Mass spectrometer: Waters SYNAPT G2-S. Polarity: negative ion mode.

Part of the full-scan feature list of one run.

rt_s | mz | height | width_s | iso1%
72 | 331.199 | 1.1e3 | 6 | -
72 | 324.168 | 9.9e2 | 4 | -
72 | 443.298 | 9.2e2 | 5 | -
72 | 279.039 | 9.2e2 | 5 | -
72 | 689.272 | 9.0e2 | 8 | -
73 | 399.096 | 7.3e3 | 5 | 21
73 | 202.049 | 6.1e3 | 9 | 15
73 | 421.077 | 5.2e3 | 8 | 20
73 | 427.086 | 4.9e3 | 7 | 21
73 | 608.159 | 4.8e3 | 5 | 29
73 | 596.132 | 3.6e3 | 4 | 30
73 | 586.177 | 3.5e3 | 5 | 39
73 | 546.154 | 3.2e3 | 6 | 29
73 | 618.114 | 3.2e3 | 5 | 31
73 | 789.231 | 2.8e3 | 4 | 45
73 | 315.204 | 2.8e3 | 4 | -
73 | 159.067 | 2.7e3 | 5 | -
73 | 445.241 | 1.9e3 | 8 | 29
73 | 301.188 | 1.7e3 | 6 | -
73 | 530.182 | 1.7e3 | 5 | 37
73 | 811.213 | 1.7e3 | 4 | 52
73 | 240.022 | 1.6e3 | 8 | -
73 | 464.237 | 1.5e3 | 6 | -
73 | 386.204 | 1.5e3 | 5 | -
73 | 624.130 | 1.4e3 | 6 | -
73 | 451.037 | 1.3e3 | 4 | -
73 | 662.078 | 1.3e3 | 6 | 37
73 | 136.077 | 1.1e3 | 7 | -
73 | 827.184 | 9.7e2 | 4 | -
73 | 512.319 | 8.5e2 | 4 | -
73 | 530.118 | 8.5e2 | 8 | -
74 | 238.025 | 4.5e3 | 8 | -
74 | 327.063 | 3.7e3 | 8 | 19
74 | 93.035 | 3.0e3 | 6 | -
74 | 345.214 | 2.8e3 | 5 | -
74 | 580.160 | 2.1e3 | 5 | -
74 | 470.128 | 2.0e3 | 5 | 28
74 | 640.096 | 1.8e3 | 5 | 46
74 | 568.135 | 1.6e3 | 8 | 32
74 | 72.009 | 1.6e3 | 7 | -
